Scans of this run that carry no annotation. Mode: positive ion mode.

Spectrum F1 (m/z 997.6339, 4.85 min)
104.0793 = 11
184.0535 = 19
502.3265 = 5
503.3297 = 1
520.3373 = 100
521.3406 = 29
522.3432 = 6
542.3185 = 1

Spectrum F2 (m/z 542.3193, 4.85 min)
86.0668 = 5
104.0793 = 36
105.0826 = 3
146.9585 = 19
176.9720 = 1
184.0533 = 2
240.0837 = 1
319.1841 = 1
337.1952 = 2
337.2639 = 12
338.2672 = 3
359.2470 = 1
439.2155 = 2
473.1931 = 3
483.2442 = 100
484.2473 = 28
485.2502 = 4
502.3258 = 4
503.3294 = 1
539.3112 = 1
542.3194 = 16

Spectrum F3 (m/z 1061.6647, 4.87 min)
86.0664 = 2
104.0791 = 31
105.0820 = 1
184.0537 = 6
337.2640 = 2
483.2436 = 38
484.2485 = 8
485.2485 = 1
502.3299 = 3
520.3375 = 36
521.3412 = 11
522.3428 = 2
534.3539 = 2
539.3129 = 2
539.8124 = 1
542.3196 = 100
543.3237 = 29
544.3258 = 6
545.3300 = 1
558.2923 = 1
1061.6605 = 4

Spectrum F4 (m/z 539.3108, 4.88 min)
86.0664 = 5
104.0795 = 34
105.0827 = 1
146.9586 = 13
184.0534 = 1
337.2645 = 10
338.2672 = 1
439.2179 = 2
473.1920 = 2
483.2441 = 100
484.2476 = 16
485.2499 = 1
502.3272 = 3
510.2777 = 1
537.2817 = 1
539.3055 = 3

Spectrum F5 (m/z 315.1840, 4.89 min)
107.0580 = 1
117.0431 = 3
129.0451 = 3
131.0606 = 6
133.0761 = 1
143.0619 = 2
145.0414 = 8
147.0574 = 9
147.0942 = 2
149.0729 = 1
157.0425 = 6
159.0947 = 2
171.0594 = 14
171.0955 = 2
172.0638 = 2
173.0745 = 4
175.0912 = 1
181.0817 = 1
185.0755 = 2
187.0918 = 100
188.0952 = 11
197.1140 = 2
199.0927 = 16
200.0962 = 2
201.1075 = 2
209.1142 = 6
210.1168 = 1
213.1094 = 16
214.1122 = 2
226.1186 = 2
227.1259 = 8
227.1618 = 1
251.1644 = 2
269.1758 = 4
271.1908 = 1
315.1836 = 11

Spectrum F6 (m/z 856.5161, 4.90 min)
104.0784 = 16
185.0758 = 14
207.9822 = 13
251.1651 = 9
267.1986 = 11
269.1758 = 9
271.1917 = 14
285.2145 = 11
311.2449 = 17
313.1677 = 10
313.2613 = 36
315.1852 = 24
317.1950 = 12
337.2606 = 28
339.2808 = 15
403.2362 = 9
431.2059 = 12
447.1788 = 22
453.1956 = 9
483.2005 = 13
483.2459 = 65
484.2469 = 16
491.2676 = 11
507.3034 = 19
509.2835 = 16
521.2871 = 12
535.2596 = 11
539.2933 = 19
540.2965 = 9
541.3103 = 30
542.3186 = 100
543.3240 = 37
544.3319 = 13
585.3361 = 12
853.4711 = 18
854.4933 = 19

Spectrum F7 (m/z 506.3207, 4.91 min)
72.0492 = 14
81.0400 = 1
86.0664 = 6
93.0411 = 2
95.0549 = 1
104.0796 = 21
105.0830 = 2
107.0577 = 2
109.0736 = 2
121.0755 = 1
123.0910 = 4
124.9743 = 6
133.0766 = 2
135.0918 = 2
149.1086 = 1
163.1252 = 1
170.0374 = 3
175.1297 = 1
184.0532 = 100
185.0562 = 4
189.1442 = 1
191.1585 = 1
193.1002 = 3
244.0786 = 3
269.1757 = 1
317.1988 = 1
325.2621 = 2
337.1670 = 1
337.2628 = 40
338.2664 = 8
353.1611 = 2
355.1805 = 2
490.3242 = 5
491.3310 = 1
503.2767 = 2
506.3185 = 3

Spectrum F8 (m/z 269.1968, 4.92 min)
67.0215 = 4
79.0245 = 3
81.0395 = 20
85.0708 = 4
86.0667 = 2
91.0238 = 4
93.0413 = 11
95.0566 = 14
99.0141 = 3
105.0418 = 2
107.0581 = 3
109.0736 = 5
111.0523 = 3
113.0323 = 6
113.0681 = 5
119.0588 = 4
121.0747 = 10
123.0564 = 2
123.0906 = 6
131.0590 = 3
135.0910 = 4
136.0370 = 5
136.9068 = 5
141.1030 = 36
142.1058 = 4
145.0768 = 2
149.1110 = 2
154.9212 = 2
155.0839 = 100
155.1170 = 4
156.0869 = 8
159.0938 = 2
171.0954 = 3
197.1121 = 3
223.1869 = 9
267.1582 = 2

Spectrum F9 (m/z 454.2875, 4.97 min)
69.0376 = 2
81.0396 = 8
83.0544 = 3
93.0403 = 3
95.0565 = 12
97.0723 = 4
98.9557 = 10
105.0431 = 2
107.0579 = 4
109.0740 = 9
119.0585 = 2
120.9406 = 7
121.0747 = 5
123.0910 = 5
133.0760 = 5
135.0923 = 4
136.9065 = 2
137.1087 = 3
147.0933 = 4
149.1091 = 2
154.9878 = 12
161.1105 = 4
163.1274 = 3
172.9999 = 6
175.1274 = 3
194.9839 = 3
239.2217 = 2
245.2110 = 3
263.2222 = 8
282.2661 = 14
283.2695 = 2
313.2621 = 78
314.2661 = 16
337.2636 = 100
338.2664 = 19
339.2695 = 3

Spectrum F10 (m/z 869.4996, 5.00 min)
95.0565 = 2
98.9555 = 4
109.0738 = 2
121.0752 = 1
123.0911 = 2
133.0762 = 1
135.0921 = 1
137.1082 = 2
147.0940 = 1
149.1095 = 2
151.1248 = 2
154.9877 = 30
155.9915 = 1
161.1105 = 1
163.1256 = 2
165.1416 = 2
173.0000 = 9
175.1275 = 1
245.2108 = 14
246.2146 = 3
263.2223 = 40
264.2260 = 9
337.2634 = 100
338.2670 = 24
339.2693 = 3
417.2331 = 11
418.2367 = 3

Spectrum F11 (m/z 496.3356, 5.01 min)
81.0396 = 2
86.0667 = 5
95.0567 = 3
98.9558 = 8
104.0793 = 24
105.0826 = 2
109.0737 = 3
121.0754 = 2
123.0914 = 2
124.9742 = 5
133.0767 = 1
135.0925 = 2
147.0936 = 1
151.1250 = 1
154.9877 = 13
161.1102 = 2
163.1261 = 1
166.0407 = 1
172.9997 = 4
184.0532 = 100
185.0571 = 7
236.1350 = 1
245.2102 = 3
258.0931 = 2
263.2220 = 8
313.1677 = 2
313.2614 = 5
314.2663 = 1
337.2631 = 22
338.2664 = 5
478.3249 = 5
496.3354 = 12

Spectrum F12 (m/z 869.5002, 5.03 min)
81.0390 = 1
95.0569 = 3
98.9558 = 6
109.0740 = 3
121.0754 = 2
123.0914 = 2
133.0763 = 1
135.0924 = 2
137.1084 = 2
147.0931 = 2
149.1094 = 3
151.1252 = 3
154.9877 = 45
155.9912 = 2
161.1108 = 2
163.1262 = 3
165.1420 = 3
172.9999 = 12
175.1275 = 2
179.1591 = 1
189.1439 = 1
245.2110 = 18
246.2142 = 4
263.2225 = 55
264.2258 = 12
265.2290 = 1
319.2522 = 1
337.2635 = 100
338.2668 = 23
339.2698 = 3
417.2331 = 14
418.2368 = 4

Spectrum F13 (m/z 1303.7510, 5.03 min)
98.9557 = 2
109.0738 = 1
123.0906 = 1
135.0919 = 1
137.1082 = 1
149.1095 = 1
151.1249 = 3
154.9878 = 39
155.9903 = 1
163.1257 = 1
165.1416 = 3
172.9994 = 12
245.2107 = 19
246.2143 = 4
263.2226 = 71
264.2266 = 14
265.2292 = 1
337.2635 = 100
338.2669 = 21
339.2693 = 3
417.2328 = 69
418.2358 = 17
419.2388 = 2
435.2430 = 5
436.2464 = 1
869.4973 = 2

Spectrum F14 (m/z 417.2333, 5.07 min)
67.0212 = 3
79.0238 = 3
81.0391 = 15
83.0548 = 2
91.0245 = 6
93.0402 = 4
95.0567 = 23
96.0593 = 3
98.9555 = 49
105.0422 = 8
107.0584 = 8
109.0735 = 25
111.0523 = 2
119.0593 = 5
121.0757 = 9
122.0747 = 3
123.0547 = 3
123.0907 = 13
133.0767 = 10
135.0930 = 6
137.1081 = 5
147.0923 = 11
148.0990 = 3
149.1094 = 6
151.1245 = 4
154.9879 = 100
155.9919 = 4
161.1106 = 8
163.1264 = 7
165.1424 = 3
175.1255 = 6
189.1450 = 3
245.2094 = 12
246.2198 = 3
263.2215 = 25
264.2240 = 5

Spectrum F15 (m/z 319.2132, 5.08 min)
81.0390 = 3
93.0394 = 3
95.0560 = 6
107.0580 = 3
109.0380 = 8
109.0730 = 4
111.0524 = 2
119.0586 = 4
121.0754 = 4
123.0546 = 49
124.0577 = 3
131.0612 = 3
133.0764 = 5
135.0564 = 8
137.0710 = 5
145.0778 = 3
147.0935 = 3
149.0731 = 6
159.0923 = 4
161.0739 = 3
163.0891 = 2
165.1047 = 2
171.0960 = 2
179.1227 = 100
180.1252 = 4
187.1268 = 3
193.1405 = 3
205.1414 = 2
253.1785 = 3
265.1655 = 31
266.1665 = 4
271.1928 = 2
279.1809 = 3
303.2203 = 4
317.1965 = 3
319.2121 = 2

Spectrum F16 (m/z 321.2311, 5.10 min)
83.0548 = 2
93.0415 = 4
95.0586 = 4
105.0420 = 3
107.0582 = 7
109.0380 = 11
109.0743 = 5
110.0420 = 1
111.0537 = 2
119.0595 = 5
121.0754 = 2
123.0546 = 38
124.0573 = 5
131.0594 = 3
133.0773 = 2
135.0562 = 4
135.0927 = 5
137.0729 = 2
139.0879 = 2
145.0772 = 3
147.0941 = 2
149.0757 = 2
153.1034 = 2
159.0931 = 2
175.1242 = 1
179.1227 = 100
180.1259 = 12
185.1113 = 2
187.1284 = 2
193.1367 = 3
201.1445 = 2
265.1654 = 26
266.1681 = 1
303.2199 = 3
319.2120 = 2
321.2296 = 24

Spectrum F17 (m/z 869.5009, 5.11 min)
95.0564 = 3
98.9561 = 4
104.0798 = 4
109.0731 = 5
119.0611 = 3
123.0907 = 3
135.0928 = 3
137.1079 = 3
147.0197 = 7
147.0932 = 3
148.0248 = 3
151.1266 = 3
154.9872 = 39
163.1245 = 3
165.1416 = 3
173.0000 = 9
245.2123 = 17
246.2146 = 3
263.2216 = 56
264.2269 = 12
317.2048 = 3
337.2633 = 100
338.2672 = 26
339.2701 = 4
381.2499 = 3
417.2333 = 13
418.2341 = 3
457.2222 = 3
485.2578 = 8
486.2681 = 3
505.2888 = 3
522.3521 = 5
544.3313 = 12
545.3367 = 4
867.5260 = 5
869.4883 = 3

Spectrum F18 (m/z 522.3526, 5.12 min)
86.0666 = 5
104.0793 = 24
105.0828 = 1
124.9743 = 6
166.0407 = 2
184.0532 = 100
185.0563 = 7
258.0951 = 3
339.2792 = 3
504.3415 = 4
505.3440 = 1
522.3516 = 14

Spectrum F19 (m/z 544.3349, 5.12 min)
71.0420 = 2
86.0665 = 7
104.0789 = 41
105.0830 = 3
109.0745 = 4
121.0755 = 3
123.0923 = 2
146.9588 = 21
153.0768 = 2
159.0970 = 3
187.0911 = 3
189.1056 = 3
197.1142 = 2
233.0542 = 3
251.1653 = 3
253.1785 = 4
289.1636 = 2
297.1733 = 2
299.1876 = 2
305.1344 = 2
313.1694 = 2
315.1860 = 3
329.1738 = 2
337.2605 = 4
339.2793 = 17
340.2840 = 3
379.2799 = 2
441.2552 = 2
483.2431 = 4
484.2566 = 3
485.2578 = 100
486.2624 = 27
487.2679 = 4
541.3119 = 9
542.3154 = 6
544.3333 = 18

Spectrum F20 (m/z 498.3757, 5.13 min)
107.0572 = 18
109.0736 = 17
119.0611 = 10
121.0751 = 14
133.0758 = 12
147.0559 = 9
147.0929 = 12
154.9874 = 9
161.1122 = 17
167.0852 = 11
171.0953 = 12
173.1111 = 10
184.0511 = 23
187.0910 = 19
188.0955 = 9
189.1084 = 28
213.1096 = 8
215.1232 = 10
236.1333 = 100
237.1382 = 9
243.1937 = 9
269.1772 = 13
271.1919 = 21
287.1867 = 8
297.1715 = 9
299.1852 = 10
313.1671 = 10
315.1820 = 24
317.1975 = 28
331.1801 = 12
337.2600 = 8
338.2714 = 10
480.3676 = 9
495.2704 = 53
496.2695 = 25
498.3742 = 73

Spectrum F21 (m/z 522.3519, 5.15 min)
86.0668 = 6
104.0792 = 18
105.0834 = 1
109.0740 = 1
121.0756 = 1
124.9738 = 6
184.0532 = 100
185.0565 = 6
258.0943 = 2
337.2654 = 2
339.2779 = 3
433.2864 = 1
502.3334 = 1
504.3438 = 2
519.2615 = 1
520.3385 = 4
522.3511 = 11

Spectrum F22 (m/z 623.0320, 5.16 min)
289.9305 = 5
315.1852 = 5
331.9413 = 9
351.9506 = 7
393.9630 = 21
413.9689 = 11
415.9666 = 14
455.9829 = 11
457.9758 = 7
475.9887 = 18
477.9855 = 36
540.0028 = 100
541.0051 = 8
558.0121 = 25
623.0302 = 99

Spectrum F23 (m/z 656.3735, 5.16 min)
109.0737 = 3
121.0745 = 1
127.0076 = 2
133.0745 = 1
135.0916 = 1
153.0304 = 2
183.0762 = 1
187.0909 = 1
195.0800 = 1
241.1390 = 3
243.1574 = 1
253.1782 = 1
257.1742 = 1
269.1747 = 2
299.1874 = 2
315.1830 = 2
317.1988 = 2
321.1087 = 6
337.1683 = 1
341.1624 = 2
471.2273 = 1
485.2459 = 2
553.3079 = 67
554.3105 = 31
555.3116 = 6
556.3087 = 2
569.3008 = 3
597.2953 = 3
598.3039 = 2
612.3824 = 100
613.3846 = 52
614.3875 = 12
615.3896 = 2
653.3389 = 1
653.3739 = 2
656.3720 = 5

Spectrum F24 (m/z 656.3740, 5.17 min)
81.0387 = 2
107.0581 = 2
121.0755 = 2
127.0060 = 3
129.0226 = 3
133.0751 = 3
135.0923 = 2
185.0755 = 2
241.1430 = 2
253.1783 = 3
269.1760 = 2
289.1709 = 2
299.1905 = 2
315.1844 = 2
317.1985 = 2
321.1105 = 3
333.1945 = 2
339.1149 = 2
349.1139 = 2
355.1794 = 2
551.2963 = 2
553.3068 = 71
554.3116 = 31
555.3108 = 7
569.2980 = 4
597.3000 = 2
610.3661 = 6
611.3746 = 3
612.3823 = 100
613.3848 = 41
614.3860 = 11
615.3918 = 3
653.3742 = 2
653.3971 = 2
654.3737 = 2
656.3741 = 6

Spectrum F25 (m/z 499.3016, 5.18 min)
86.0658 = 3
105.0421 = 2
107.0580 = 4
119.0596 = 2
121.0754 = 8
123.0889 = 2
133.0763 = 2
149.0725 = 8
149.1099 = 2
167.0850 = 7
173.1116 = 2
184.0525 = 2
185.1117 = 2
187.0922 = 100
188.0950 = 15
199.0929 = 6
211.1309 = 2
213.1121 = 2
227.1249 = 3
228.1292 = 2
236.1328 = 6
241.1800 = 2
251.1672 = 2
253.1801 = 4
267.1626 = 2
269.1758 = 22
270.1796 = 3
271.1926 = 2
299.1915 = 2
313.1694 = 3
315.1835 = 28
316.1880 = 5
331.1762 = 2
481.2884 = 4
496.2751 = 2
497.3152 = 5

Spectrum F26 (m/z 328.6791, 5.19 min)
79.0236 = 7
81.0388 = 8
93.0420 = 18
95.0565 = 10
107.0579 = 22
109.0738 = 27
121.0730 = 18
123.0926 = 10
127.0077 = 48
133.0775 = 8
135.0922 = 18
149.1120 = 12
159.1003 = 6
161.0350 = 12
163.0523 = 9
171.0001 = 8
173.0397 = 9
185.0778 = 13
186.0845 = 16
187.0570 = 9
187.0908 = 10
189.0719 = 12
203.0881 = 100
214.0780 = 6
215.0869 = 10
225.1106 = 11
229.1047 = 22
230.0799 = 6
242.1125 = 9
243.1205 = 22
267.1608 = 12
285.1738 = 33

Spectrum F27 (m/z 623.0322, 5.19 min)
269.9229 = 4
290.9148 = 4
331.9438 = 10
351.9496 = 6
353.9464 = 5
393.9633 = 17
395.9578 = 4
413.9697 = 10
415.9646 = 14
455.9816 = 14
457.9757 = 4
475.9897 = 15
477.9853 = 29
478.9890 = 4
540.0038 = 81
541.0077 = 7
558.0153 = 25
623.0312 = 100

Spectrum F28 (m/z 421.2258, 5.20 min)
93.0426 = 1
95.0555 = 1
105.0410 = 1
109.0752 = 1
120.9403 = 1
121.0728 = 1
124.0135 = 1
127.0174 = 1
131.0580 = 1
135.0932 = 2
137.1087 = 1
141.0644 = 4
145.0757 = 1
146.9584 = 44
147.9617 = 2
149.1097 = 1
154.9884 = 1
164.9712 = 1
167.0858 = 1
187.0970 = 1
203.0247 = 10
221.0371 = 28
222.0402 = 2
241.1696 = 1
247.0568 = 1
301.2034 = 1
321.1325 = 75
322.1366 = 8
323.1379 = 2
333.1649 = 1
337.1930 = 2
351.1740 = 1
369.1918 = 1
377.1911 = 1
419.1747 = 2
421.2264 = 100

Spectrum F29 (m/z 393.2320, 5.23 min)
67.0214 = 2
69.0383 = 2
71.0497 = 2
81.0393 = 6
83.0544 = 4
85.0702 = 5
91.0234 = 2
95.0235 = 1
95.0578 = 16
98.9560 = 49
109.0731 = 10
110.0755 = 1
116.9676 = 4
119.0610 = 2
121.0718 = 1
123.0908 = 4
124.0954 = 2
133.0780 = 2
139.0811 = 1
147.0547 = 1
149.1096 = 2
154.9882 = 100
155.9876 = 1
156.9901 = 2
157.0764 = 1
159.0969 = 2
161.1103 = 1
163.1238 = 1
185.0818 = 1
197.1097 = 1
209.1099 = 1
239.2195 = 1
247.1399 = 2
253.1817 = 2
263.2191 = 2
375.2907 = 2

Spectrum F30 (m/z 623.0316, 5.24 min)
253.1808 = 6
289.9308 = 5
331.9437 = 7
351.9495 = 7
393.9640 = 17
413.9690 = 9
415.9656 = 14
455.9803 = 16
457.9799 = 4
475.9892 = 15
477.9861 = 35
540.0032 = 82
541.0056 = 9
558.0135 = 30
623.0316 = 100

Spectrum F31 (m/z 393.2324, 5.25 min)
67.0229 = 2
71.0536 = 5
81.0389 = 5
83.0554 = 2
85.0524 = 1
85.0712 = 7
93.0400 = 3
95.0561 = 11
97.0724 = 3
98.9554 = 40
99.0532 = 1
105.0427 = 2
109.0741 = 9
110.0792 = 2
116.9689 = 2
127.0083 = 2
133.0766 = 3
135.0940 = 4
143.0609 = 2
147.0974 = 3
149.1109 = 1
151.1263 = 2
154.9878 = 100
155.9915 = 2
159.0535 = 2
173.1107 = 1
175.0639 = 1
177.0310 = 1
235.0519 = 2
239.2194 = 2
269.1736 = 2
299.1466 = 1
319.1770 = 1
331.1786 = 1
353.1987 = 6
391.2312 = 2

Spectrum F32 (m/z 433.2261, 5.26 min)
81.0396 = 20
86.0663 = 8
91.0257 = 8
93.0399 = 14
95.0570 = 28
98.9560 = 51
105.0421 = 13
107.0592 = 13
109.0745 = 31
119.0589 = 7
121.0750 = 22
123.0902 = 16
132.0782 = 7
133.0744 = 12
135.0922 = 22
137.1083 = 10
139.0148 = 11
147.0929 = 9
149.1100 = 8
151.1252 = 8
154.9877 = 100
161.1104 = 10
163.1270 = 8
173.0000 = 9
175.1274 = 8
189.1453 = 7
194.9839 = 15
195.1030 = 8
245.2108 = 22
263.2234 = 42
313.2621 = 33
314.2675 = 11
337.2625 = 89
338.2679 = 15
431.2666 = 8
433.2244 = 54

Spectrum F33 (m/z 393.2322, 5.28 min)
83.0568 = 6
85.0714 = 12
91.0293 = 5
95.0569 = 11
98.9558 = 32
107.0583 = 4
109.0743 = 4
121.0732 = 5
123.0893 = 6
133.0778 = 8
135.0550 = 5
136.9073 = 5
137.0693 = 4
137.1087 = 6
147.0936 = 7
151.0866 = 5
154.9880 = 100
157.0706 = 5
161.1102 = 6
169.0800 = 5
171.0966 = 8
185.0757 = 5
187.1286 = 5
192.9372 = 4
201.1458 = 5
221.0317 = 5
271.1869 = 4
292.1553 = 6
295.1273 = 4
335.1761 = 4
337.1931 = 5
371.1411 = 6

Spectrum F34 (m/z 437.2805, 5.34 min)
69.0372 = 3
81.0394 = 10
83.0558 = 8
95.0562 = 17
97.0727 = 7
98.9555 = 40
107.0588 = 11
109.0739 = 16
111.0536 = 3
121.0751 = 17
122.0783 = 5
123.0898 = 7
133.0784 = 6
135.0925 = 15
137.1089 = 6
139.0131 = 3
147.0945 = 5
149.1079 = 8
151.1264 = 5
154.9878 = 83
161.1106 = 5
163.1272 = 4
173.0005 = 13
175.1287 = 5
245.2113 = 7
247.2263 = 8
263.2217 = 7
264.2259 = 3
265.2370 = 14
319.1823 = 4
337.1913 = 4
337.2643 = 26
338.2679 = 7
339.2786 = 100
340.2824 = 23
437.2811 = 82

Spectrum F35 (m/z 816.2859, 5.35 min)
91.0245 = 9
133.0754 = 3
135.0907 = 3
165.0699 = 4
181.0811 = 3
253.1773 = 5
269.1742 = 3
291.0500 = 18
297.1733 = 3
299.1876 = 3
300.1960 = 3
309.0637 = 100
310.0670 = 23
313.1660 = 4
315.1820 = 8
317.1976 = 3
319.2123 = 4
321.0687 = 4
331.1758 = 3
337.2616 = 5
399.1153 = 25
399.2427 = 3
400.1215 = 5
427.1113 = 6
437.2792 = 8
505.2944 = 4
507.3062 = 3
519.2732 = 4
521.2856 = 6
522.2801 = 4
523.3019 = 6
525.3177 = 6
703.1934 = 4
813.3893 = 3
813.4778 = 8
814.4771 = 4

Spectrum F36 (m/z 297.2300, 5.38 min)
67.0217 = 3
69.0374 = 2
70.9811 = 1
71.0527 = 2
79.0234 = 3
81.0391 = 12
93.0405 = 4
95.0568 = 24
96.0606 = 1
97.0723 = 3
99.0161 = 2
105.0422 = 1
107.0582 = 3
109.0741 = 12
110.0776 = 2
113.0324 = 3
119.0588 = 1
121.0761 = 7
123.0915 = 2
127.0501 = 3
131.0605 = 2
135.0918 = 4
141.1033 = 4
145.0774 = 4
151.1241 = 3
155.0628 = 1
159.0926 = 1
169.1375 = 27
170.1396 = 2
183.1179 = 100
183.1527 = 2
184.1214 = 9
197.1127 = 2
233.2084 = 1
251.2215 = 10
252.2243 = 2

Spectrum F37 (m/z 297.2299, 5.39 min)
67.0216 = 7
69.0375 = 2
70.9818 = 5
71.0533 = 4
79.0238 = 7
81.0392 = 18
83.0553 = 3
93.0401 = 9
95.0206 = 2
95.0566 = 32
97.0734 = 3
99.0156 = 3
105.0416 = 3
107.0573 = 4
109.0738 = 13
113.0321 = 4
119.0586 = 3
121.0749 = 6
131.0598 = 3
133.0750 = 3
135.0926 = 6
141.1030 = 3
143.0633 = 3
145.0768 = 11
147.0935 = 3
155.0623 = 3
159.0959 = 2
169.1369 = 21
170.1392 = 3
183.1171 = 100
184.1201 = 8
195.0972 = 4
197.1116 = 3
211.1325 = 4
251.2215 = 10
253.1816 = 4

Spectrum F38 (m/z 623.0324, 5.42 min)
269.9232 = 6
289.9313 = 6
290.9134 = 5
331.9456 = 10
351.9514 = 7
353.9449 = 4
373.9588 = 5
393.9632 = 18
413.9696 = 11
415.9644 = 13
455.9825 = 16
457.9752 = 7
475.9903 = 19
477.9857 = 31
540.0044 = 92
541.0069 = 9
558.0134 = 27
623.0322 = 100

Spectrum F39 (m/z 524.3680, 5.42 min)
81.0381 = 1
86.0670 = 6
95.0559 = 1
104.0792 = 26
105.0821 = 3
109.0752 = 2
121.0748 = 1
124.9744 = 5
147.0951 = 1
161.0704 = 2
171.0956 = 1
177.0331 = 2
184.0532 = 100
185.0559 = 9
186.0632 = 2
207.0818 = 2
231.0987 = 1
237.0953 = 1
249.0243 = 1
258.0965 = 2
267.0824 = 13
268.0859 = 2
303.1188 = 1
337.2683 = 2
339.2732 = 1
341.2964 = 4
357.1922 = 1
371.1730 = 2
373.1935 = 1
389.1948 = 1
506.3559 = 4
507.3609 = 1
521.2780 = 3
521.3497 = 1
522.2966 = 3
524.3709 = 13

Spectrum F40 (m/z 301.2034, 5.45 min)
91.0250 = 7
95.0559 = 5
105.0416 = 13
109.0739 = 15
117.0436 = 37
119.0609 = 6
123.0894 = 5
131.0614 = 44
133.0766 = 100
134.0798 = 5
135.0917 = 6
143.0612 = 18
145.0777 = 31
146.0799 = 5
147.0927 = 11
155.0614 = 6
157.0801 = 5
159.0942 = 50
160.1009 = 6
169.0787 = 11
171.0944 = 9
173.1117 = 49
181.0812 = 4
183.0981 = 7
185.1129 = 14
187.0936 = 5
197.1145 = 9
198.1207 = 6
199.1299 = 9
211.1323 = 6
213.1455 = 8
223.1341 = 4
253.1790 = 9
255.1944 = 10
299.1862 = 10
301.2032 = 7

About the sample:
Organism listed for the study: Several mushrooms species
Mass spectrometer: impact HD
Material: mushroom fruiting body tissue
Extract: methanol
Setting: wild collected, mushroom festival, rural
Project: Mount Pisgah Mushrooms 2019 Samples
Keywords: Mushrooms, Mount Pisgah
